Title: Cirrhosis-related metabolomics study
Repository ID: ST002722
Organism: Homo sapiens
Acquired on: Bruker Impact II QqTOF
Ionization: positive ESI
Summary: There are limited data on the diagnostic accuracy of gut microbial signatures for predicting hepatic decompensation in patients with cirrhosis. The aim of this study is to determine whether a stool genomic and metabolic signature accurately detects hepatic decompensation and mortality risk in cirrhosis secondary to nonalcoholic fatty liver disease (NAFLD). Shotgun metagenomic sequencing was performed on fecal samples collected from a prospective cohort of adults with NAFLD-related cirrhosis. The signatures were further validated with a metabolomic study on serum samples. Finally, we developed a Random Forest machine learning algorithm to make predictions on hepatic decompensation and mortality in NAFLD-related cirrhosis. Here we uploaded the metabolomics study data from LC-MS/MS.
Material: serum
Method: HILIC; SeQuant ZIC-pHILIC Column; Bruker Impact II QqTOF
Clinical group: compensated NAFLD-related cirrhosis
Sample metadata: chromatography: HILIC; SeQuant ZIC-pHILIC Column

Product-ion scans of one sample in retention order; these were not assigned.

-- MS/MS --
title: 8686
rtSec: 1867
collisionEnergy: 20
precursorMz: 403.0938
	403.094|9999
	385.086|6777

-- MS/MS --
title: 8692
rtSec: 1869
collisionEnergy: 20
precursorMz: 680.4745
	663.455|9999
	664.457|6039
	607.390|1949
	665.460|1426

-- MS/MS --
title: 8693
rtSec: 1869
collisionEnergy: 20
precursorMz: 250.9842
	241.987|9999
	223.977|7314
	250.988|4328
	196.966|3310

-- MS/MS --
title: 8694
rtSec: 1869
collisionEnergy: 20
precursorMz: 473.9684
	473.962|9999
	464.956|9608

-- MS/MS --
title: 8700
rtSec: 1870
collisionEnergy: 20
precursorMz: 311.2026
	91.054|9999
	149.024|3557

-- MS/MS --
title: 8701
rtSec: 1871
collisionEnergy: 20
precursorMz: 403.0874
	403.093|9999

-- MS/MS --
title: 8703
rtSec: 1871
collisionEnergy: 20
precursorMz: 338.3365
	90.056|9999

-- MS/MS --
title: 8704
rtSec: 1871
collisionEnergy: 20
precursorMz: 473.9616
	473.956|9999
	464.961|7987

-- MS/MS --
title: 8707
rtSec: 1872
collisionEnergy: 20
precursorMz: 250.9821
	223.976|9999
	196.966|7446
	241.986|7206

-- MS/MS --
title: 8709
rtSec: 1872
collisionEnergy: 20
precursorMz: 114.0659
	114.067|9999
	70.065|7851

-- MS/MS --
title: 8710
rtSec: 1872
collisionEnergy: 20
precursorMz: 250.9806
	241.986|9999
	223.976|7621
	196.966|4414

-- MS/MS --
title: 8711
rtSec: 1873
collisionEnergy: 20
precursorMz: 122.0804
	122.098|9999

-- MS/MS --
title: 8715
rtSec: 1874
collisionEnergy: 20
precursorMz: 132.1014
	86.097|9999

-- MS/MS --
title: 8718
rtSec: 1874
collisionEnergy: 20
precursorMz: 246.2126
	246.206|9999

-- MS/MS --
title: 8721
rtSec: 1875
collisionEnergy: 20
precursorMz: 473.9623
	473.959|9999
	464.958|5497

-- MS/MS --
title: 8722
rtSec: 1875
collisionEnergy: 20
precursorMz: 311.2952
	91.054|9999
	297.277|3247

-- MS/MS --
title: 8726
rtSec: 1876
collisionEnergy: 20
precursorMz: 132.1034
	86.097|9999

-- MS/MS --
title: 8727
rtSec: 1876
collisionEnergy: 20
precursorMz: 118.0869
	72.081|9999
	70.065|1662

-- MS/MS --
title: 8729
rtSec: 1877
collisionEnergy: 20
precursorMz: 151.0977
	150.092|9999

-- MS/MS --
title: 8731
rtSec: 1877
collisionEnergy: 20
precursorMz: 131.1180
	86.096|9999
	131.119|1837

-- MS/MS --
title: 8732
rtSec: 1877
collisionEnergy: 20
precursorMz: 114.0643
	70.065|9999
	114.067|4929

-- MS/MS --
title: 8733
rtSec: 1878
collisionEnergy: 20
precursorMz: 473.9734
	464.963|9999

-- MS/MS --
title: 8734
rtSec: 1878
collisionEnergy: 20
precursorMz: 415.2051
	119.086|9999

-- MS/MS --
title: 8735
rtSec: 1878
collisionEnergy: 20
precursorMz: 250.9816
	223.976|9999
	241.988|6948
	196.967|4907

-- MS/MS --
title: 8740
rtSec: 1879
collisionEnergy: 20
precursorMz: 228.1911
	95.085|9999
	109.102|6742
	83.086|4724
	81.070|4143

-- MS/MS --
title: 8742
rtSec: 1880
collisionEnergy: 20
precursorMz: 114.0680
	114.066|9999
	70.065|7807

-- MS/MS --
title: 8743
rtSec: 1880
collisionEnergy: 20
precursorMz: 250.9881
	223.976|9999
	241.988|7089
	250.987|5410
	196.966|4414

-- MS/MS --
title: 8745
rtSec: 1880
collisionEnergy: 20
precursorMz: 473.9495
	464.961|9999

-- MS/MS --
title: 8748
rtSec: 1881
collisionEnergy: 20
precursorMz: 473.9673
	464.958|9999

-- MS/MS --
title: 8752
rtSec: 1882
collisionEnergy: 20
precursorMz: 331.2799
	91.054|9999

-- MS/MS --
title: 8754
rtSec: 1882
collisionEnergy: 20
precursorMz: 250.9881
	223.976|9999
	241.988|8578
	250.987|6005
	196.966|5737

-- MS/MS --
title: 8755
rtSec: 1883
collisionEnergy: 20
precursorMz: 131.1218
	86.096|9999

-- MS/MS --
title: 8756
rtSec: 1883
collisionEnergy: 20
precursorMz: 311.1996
	91.054|9999
	311.200|3825
	149.024|2715

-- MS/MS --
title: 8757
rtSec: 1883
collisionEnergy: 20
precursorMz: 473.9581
	473.960|9999
	464.959|8217

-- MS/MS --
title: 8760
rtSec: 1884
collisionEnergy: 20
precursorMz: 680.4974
	663.455|9999
	664.461|4216
	607.397|2561
	665.463|1559

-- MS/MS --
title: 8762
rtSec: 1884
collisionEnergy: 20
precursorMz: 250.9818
	223.976|9999
	241.987|7338
	196.967|6703

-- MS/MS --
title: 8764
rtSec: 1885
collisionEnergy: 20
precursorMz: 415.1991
	119.086|9999

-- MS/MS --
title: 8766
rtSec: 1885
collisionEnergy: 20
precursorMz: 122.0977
	122.097|9999

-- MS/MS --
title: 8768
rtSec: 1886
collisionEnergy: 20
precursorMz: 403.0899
	403.095|9999
	385.080|5375

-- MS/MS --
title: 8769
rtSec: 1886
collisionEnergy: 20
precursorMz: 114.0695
	70.065|9999
	114.067|8529
